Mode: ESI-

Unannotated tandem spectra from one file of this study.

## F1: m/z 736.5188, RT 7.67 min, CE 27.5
69.2072 <100>

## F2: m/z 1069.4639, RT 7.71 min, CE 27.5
98.3339 <98> / 283.2428 <94> / 327.2321 <100>

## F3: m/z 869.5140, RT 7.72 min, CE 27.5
69.1946 <100>

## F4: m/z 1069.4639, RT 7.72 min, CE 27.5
327.2338 <100>

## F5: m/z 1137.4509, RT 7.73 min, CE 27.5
327.2333 <100>

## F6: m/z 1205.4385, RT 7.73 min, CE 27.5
112.9858 <99> / 865.4978 <100>

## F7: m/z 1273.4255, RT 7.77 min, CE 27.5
112.9856 <100> / 865.4999 <92>

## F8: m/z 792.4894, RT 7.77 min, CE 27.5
69.0618 <100> / 98.3379 <92>

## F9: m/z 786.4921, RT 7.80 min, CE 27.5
69.0883 <100>

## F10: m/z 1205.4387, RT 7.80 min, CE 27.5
865.5031 <100>

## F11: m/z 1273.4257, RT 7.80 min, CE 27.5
112.9856 <94> / 865.4906 <100>

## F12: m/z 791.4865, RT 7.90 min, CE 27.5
253.2164 <100>

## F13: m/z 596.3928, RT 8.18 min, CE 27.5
68.9419 <100>

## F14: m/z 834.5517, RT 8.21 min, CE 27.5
68.9276 <82> / 69.0317 <100> / 69.1130 <88> / 98.3355 <85> / 255.2328 <98>

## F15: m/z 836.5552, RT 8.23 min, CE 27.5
68.9313 <100>

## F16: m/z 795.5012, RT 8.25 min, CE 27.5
69.1434 <100>

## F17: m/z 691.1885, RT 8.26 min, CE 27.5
112.9856 <100> / 351.2507 <30>

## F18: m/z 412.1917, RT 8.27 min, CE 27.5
99.9259 <73> / 115.9208 <94> / 116.9285 <100> / 283.2626 <39> / 386.2115 <47>

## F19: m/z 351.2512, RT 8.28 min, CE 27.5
61.9882 <14> / 146.9659 <21> / 283.2641 <100> / 351.2514 <22>

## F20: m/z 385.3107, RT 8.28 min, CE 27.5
69.0056 <6> / 99.9257 <21> / 100.9259 <13> / 112.9856 <100> / 180.9726 <8> / 385.3107 <13>

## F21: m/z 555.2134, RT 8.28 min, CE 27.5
112.9856 <100> / 283.2640 <25> / 351.2524 <46>

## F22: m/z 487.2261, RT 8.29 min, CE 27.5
112.9856 <100> / 146.9660 <23> / 283.2641 <54> / 351.2516 <68>

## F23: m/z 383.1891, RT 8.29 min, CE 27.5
99.9258 <40> / 115.9209 <27> / 116.9285 <75> / 355.3216 <12> / 383.1890 <100>

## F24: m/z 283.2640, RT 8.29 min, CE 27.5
283.1978 <1> / 283.2306 <1> / 283.2402 <1> / 283.2640 <100> / 283.3285 <1>

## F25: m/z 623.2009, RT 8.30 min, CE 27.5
112.9857 <100> / 351.2504 <35>

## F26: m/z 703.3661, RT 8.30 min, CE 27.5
69.1539 <10> / 69.3119 <9> / 115.9207 <100> / 158.9754 <56>

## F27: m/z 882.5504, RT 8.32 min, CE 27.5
68.9596 <100> / 98.3354 <89>

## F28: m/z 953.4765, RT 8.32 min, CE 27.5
68.9217 <83> / 69.1259 <86> / 279.2325 <100>

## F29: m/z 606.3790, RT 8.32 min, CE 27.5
129.9758 <100>

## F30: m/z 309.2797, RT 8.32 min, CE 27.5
98.3351 <3> / 104.9538 <5> / 309.2798 <100>

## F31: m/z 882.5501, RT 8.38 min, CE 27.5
68.9410 <100> / 98.3345 <67>

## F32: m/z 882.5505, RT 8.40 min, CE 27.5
69.0778 <100> / 69.1619 <89> / 98.3369 <79> / 255.2330 <94>

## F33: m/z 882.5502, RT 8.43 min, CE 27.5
68.9404 <100>

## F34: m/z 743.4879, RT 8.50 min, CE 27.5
68.9766 <100> / 253.2171 <76>

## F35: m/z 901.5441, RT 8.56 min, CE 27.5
68.9764 <100>

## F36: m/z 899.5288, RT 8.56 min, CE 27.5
69.0294 <100> / 98.3332 <93>

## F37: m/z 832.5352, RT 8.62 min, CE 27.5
69.1074 <100> / 98.3354 <92>

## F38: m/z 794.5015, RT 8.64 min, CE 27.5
98.3346 <100> / 255.2322 <98> / 279.2330 <87>

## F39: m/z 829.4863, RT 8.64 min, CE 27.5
69.1534 <100> / 98.3338 <95>

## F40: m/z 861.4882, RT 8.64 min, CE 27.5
69.1039 <100>

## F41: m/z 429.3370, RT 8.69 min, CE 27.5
429.3370 <100>

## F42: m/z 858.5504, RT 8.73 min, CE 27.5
69.2016 <95> / 98.3356 <100>

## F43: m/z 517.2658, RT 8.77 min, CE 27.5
159.0846 <100>

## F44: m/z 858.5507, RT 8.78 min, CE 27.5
68.9753 <100>

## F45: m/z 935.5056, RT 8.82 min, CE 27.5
69.1622 <100>

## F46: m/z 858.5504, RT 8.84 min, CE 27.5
68.9749 <83> / 69.0513 <100> / 98.3344 <91>

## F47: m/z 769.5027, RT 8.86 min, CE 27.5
68.9382 <7> / 98.3354 <8> / 279.2327 <100>

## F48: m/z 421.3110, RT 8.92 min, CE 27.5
421.3111 <100>

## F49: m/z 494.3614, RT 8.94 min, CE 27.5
494.3617 <100>

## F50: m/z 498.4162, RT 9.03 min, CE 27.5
158.9769 <100>

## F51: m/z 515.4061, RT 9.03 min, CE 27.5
61.9883 <100> / 68.9379 <15>

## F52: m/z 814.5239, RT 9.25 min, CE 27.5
68.9240 <99> / 68.9682 <100>

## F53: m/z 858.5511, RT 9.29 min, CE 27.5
68.9565 <100>

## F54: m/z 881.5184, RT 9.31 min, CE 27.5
69.2017 <100>

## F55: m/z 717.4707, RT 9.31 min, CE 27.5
68.9487 <100>

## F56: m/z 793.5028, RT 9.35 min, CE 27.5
98.3357 <30> / 112.9855 <28> / 255.2328 <100>

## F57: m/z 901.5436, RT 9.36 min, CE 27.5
68.9134 <100>

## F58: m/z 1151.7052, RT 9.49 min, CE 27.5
98.3376 <100>

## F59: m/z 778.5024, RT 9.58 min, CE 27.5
98.3335 <45> / 255.2329 <100>

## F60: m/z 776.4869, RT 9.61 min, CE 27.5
98.3355 <57> / 255.2329 <100>

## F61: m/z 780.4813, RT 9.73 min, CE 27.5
68.9559 <100> / 255.2331 <70>

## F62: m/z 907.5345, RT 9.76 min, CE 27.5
69.0203 <100> / 98.3364 <73>

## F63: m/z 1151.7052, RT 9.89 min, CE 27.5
87.0086 <97> / 98.3375 <100>
